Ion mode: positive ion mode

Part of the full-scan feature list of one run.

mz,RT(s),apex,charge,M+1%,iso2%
275.200,637,4.5e1,-,-,-
1271.651,637,4.3e1,-,-,-
663.279,637,2.0e1,-,-,-
186.959,638,3.4e1,-,-,-
468.303,639,6.9e1,-,-,-
115.967,639,2.3e1,-,-,-
141.963,640,5.0e1,-,-,-
111.518,640,2.1e1,-,-,-
143.962,640,1.7e1,-,-,-
139.989,641,3.0e1,-,-,-
469.139,641,3.9e1,-,-,-
432.212,641,3.9e1,-,-,-
143.958,641,1.9e1,-,-,-
182.982,641,1.6e1,-,-,-
458.262,642,7.6e1,-,-,-
450.222,642,4.3e1,-,-,-
993.610,642,3.3e1,-,-,-
410.191,642,2.1e1,-,-,-
158.001,642,2.5e1,-,-,-
532.191,642,1.8e1,-,-,-
275.201,643,8.3e1,-,-,-
215.183,643,2.6e1,-,-,-
452.242,644,8.4e1,-,-,-
1035.629,644,4.9e1,-,-,-
286.621,644,4.8e1,2,36,-
574.247,644,1.9e1,-,-,-
540.295,644,7.9e1,-,-,-
412.210,644,6.3e1,-,-,-
546.783,644,3.2e1,-,-,-
453.230,644,2.7e1,-,-,-
277.608,644,2.7e1,-,-,-
573.244,644,2.3e1,-,-,-
333.147,644,2.3e1,-,-,-
240.093,644,2.0e1,-,-,-
545.767,644,1.9e1,-,-,-
540.304,645,8.2e1,-,-,-
287.624,645,3.6e1,2,22,-
158.961,647,7.5e1,-,-,-
111.520,647,2.4e1,-,-,-
130.967,648,3.2e1,-,-,-
130.008,648,1.5e1,-,-,-
241.887,649,2.0e1,-,-,-
141.960,650,3.9e1,-,-,-
140.995,650,1.6e1,-,-,-
112.518,650,1.6e1,-,-,-
519.331,651,1.9e1,-,-,-
154.989,651,1.8e1,-,-,-
158.004,652,2.5e1,-,-,-
141.967,653,5.3e1,-,-,-
186.958,653,3.6e1,-,-,-
139.990,653,3.2e1,-,-,-
115.967,653,2.2e1,-,-,-
128.950,654,3.1e1,-,-,-
145.940,654,1.5e1,-,-,-
111.520,654,3.1e1,-,-,-
353.266,654,1.4e1,-,-,-
158.961,655,7.8e1,-,-,-
100.508,655,3.6e1,-,-,-
143.962,655,2.2e1,-,-,-
158.964,656,8.7e1,-,-,-
130.965,656,3.1e1,-,-,-
115.963,656,2.4e1,-,-,-
154.985,656,1.8e1,-,-,-
113.964,656,5.5e1,-,-,-
157.999,656,2.3e1,-,-,-
111.984,656,1.7e1,-,-,-
169.980,656,1.5e1,-,-,-
595.284,659,7.7e1,-,-,-
333.137,659,5.9e1,-,-,-
335.131,659,2.6e1,-,-,-
349.143,659,2.4e1,-,-,-
579.288,659,2.4e1,-,-,-
347.182,659,1.8e1,-,-,-
649.197,659,1.8e1,-,-,-
331.137,660,7.0e1,-,-,-
335.261,660,3.7e1,-,-,-
596.301,660,2.4e1,-,-,-
1016.535,660,2.3e1,-,-,-
351.146,660,8.2e1,-,-,-
606.327,660,3.8e1,-,-,-
139.988,660,3.8e1,-,-,-
182.982,660,1.8e1,-,-,-
646.341,660,1.5e1,-,-,-
607.340,661,2.9e1,-,-,-
233.158,661,2.1e1,-,-,-
317.214,661,2.0e1,-,-,-
112.514,661,1.9e1,-,-,-
135.118,661,1.8e1,-,-,-
141.960,662,4.7e1,-,-,-
186.958,663,2.8e1,-,-,-
1016.512,663,1.5e1,-,-,-
430.885,664,3.6e1,-,-,-
100.511,665,2.7e1,-,-,-
130.966,665,2.5e1,-,-,-
775.426,665,2.0e1,-,-,-
182.974,665,1.9e1,-,-,-
113.016,665,1.5e1,-,-,-
128.949,666,2.8e1,-,-,-
696.420,666,2.0e1,-,-,-
561.169,668,7.0e1,-,-,-
467.115,668,3.1e1,-,-,-
558.172,668,7.8e1,-,-,-
281.090,668,3.4e1,-,-,-
1065.429,668,3.3e1,1,76,-
280.093,668,1.5e1,-,-,-
558.162,669,7.7e1,-,-,-
559.172,669,7.2e1,-,-,-
259.207,669,4.5e1,-,-,-
1063.414,669,4.2e1,1,53,86
991.482,669,4.0e1,-,-,-
267.163,669,1.8e1,-,-,-
494.323,669,3.3e1,-,-,-
469.122,669,3.0e1,-,-,-
186.967,669,2.9e1,-,-,-
560.162,669,2.8e1,-,-,-
494.314,670,3.0e1,-,-,-
307.190,670,3.0e1,-,-,-
982.527,671,3.1e1,-,-,-
130.970,672,2.5e1,-,-,-
113.964,672,4.8e1,-,-,-
158.000,673,2.4e1,-,-,-
291.196,673,6.6e1,1,22,-
460.274,673,2.2e1,-,-,-
241.887,673,1.5e1,-,-,-
494.324,674,3.4e1,-,-,-
410.193,674,3.0e1,-,-,-
955.570,674,5.0e1,-,-,-
139.989,674,3.7e1,-,-,-
500.278,674,3.6e1,-,-,-
956.560,674,3.4e1,-,-,-
526.274,675,2.1e1,-,-,-
112.517,675,1.6e1,-,-,-
140.995,676,1.7e1,-,-,-
278.621,676,1.5e1,-,-,-
289.629,676,1.8e1,-,-,-
546.782,677,4.2e1,-,-,-
130.968,677,2.5e1,-,-,-
549.791,677,2.2e1,-,-,-
542.316,677,8.1e1,-,-,-
1039.668,677,7.9e1,1,78,-
412.209,677,7.7e1,-,-,-
287.628,677,5.9e1,2,21,-
240.098,677,5.0e1,-,-,-
288.628,677,4.6e1,-,-,-
547.789,677,2.6e1,-,-,-
288.126,677,1.6e1,-,-,-
548.794,678,3.2e1,-,-,-
1152.547,678,2.0e1,-,-,-
1122.549,678,2.0e1,-,-,-
523.763,678,1.9e1,-,-,-
575.243,678,1.6e1,-,-,-
1014.780,678,1.5e1,-,-,-
597.302,678,4.2e1,-,-,-
639.202,678,2.1e1,-,-,-
617.226,678,1.9e1,-,-,-
601.258,679,6.4e1,-,-,-
128.954,679,2.4e1,-,-,-
368.316,679,2.3e1,-,-,-
630.199,679,1.6e1,-,-,-
596.311,679,8.4e1,-,-,-
535.212,679,3.1e1,-,-,-
184.986,680,1.7e1,-,-,-
158.006,681,1.8e1,-,-,-
533.338,682,3.8e1,-,-,-
553.270,682,2.6e1,-,-,-
406.183,682,2.6e1,-,-,-
545.267,682,1.6e1,-,-,-
407.187,682,1.5e1,-,-,-
568.230,682,6.8e1,-,-,-
355.280,682,5.7e1,-,-,-
543.270,682,5.3e1,-,-,-
1036.578,682,4.8e1,-,-,-
571.228,682,2.8e1,-,-,-
1037.596,682,2.5e1,-,-,-
544.784,682,1.9e1,-,-,-
158.962,683,5.9e1,-,-,-
263.235,683,3.6e1,-,-,-
701.364,684,4.8e1,-,-,-
696.400,684,3.0e1,-,-,-
113.964,684,4.4e1,-,-,-
128.952,685,2.9e1,-,-,-
113.016,685,1.6e1,-,-,-
101.072,685,1.6e1,-,-,-
115.964,685,2.5e1,-,-,-
158.000,685,1.8e1,-,-,-
111.519,686,2.5e1,-,-,-
155.010,687,4.7e1,-,-,-
600.177,687,2.0e1,1,55,-
561.182,687,8.7e1,-,-,-
559.168,687,8.7e1,-,-,-
992.487,687,4.6e1,-,-,-
403.153,687,2.5e1,-,-,-
550.304,687,2.5e1,-,-,-
231.209,687,2.0e1,-,-,-
261.222,687,2.0e1,-,-,-
466.126,687,1.9e1,-,-,-
1567.662,687,1.8e1,-,-,-
272.075,687,1.6e1,-,-,-
1063.407,688,6.4e1,1,102,-
529.247,688,5.6e1,-,-,-
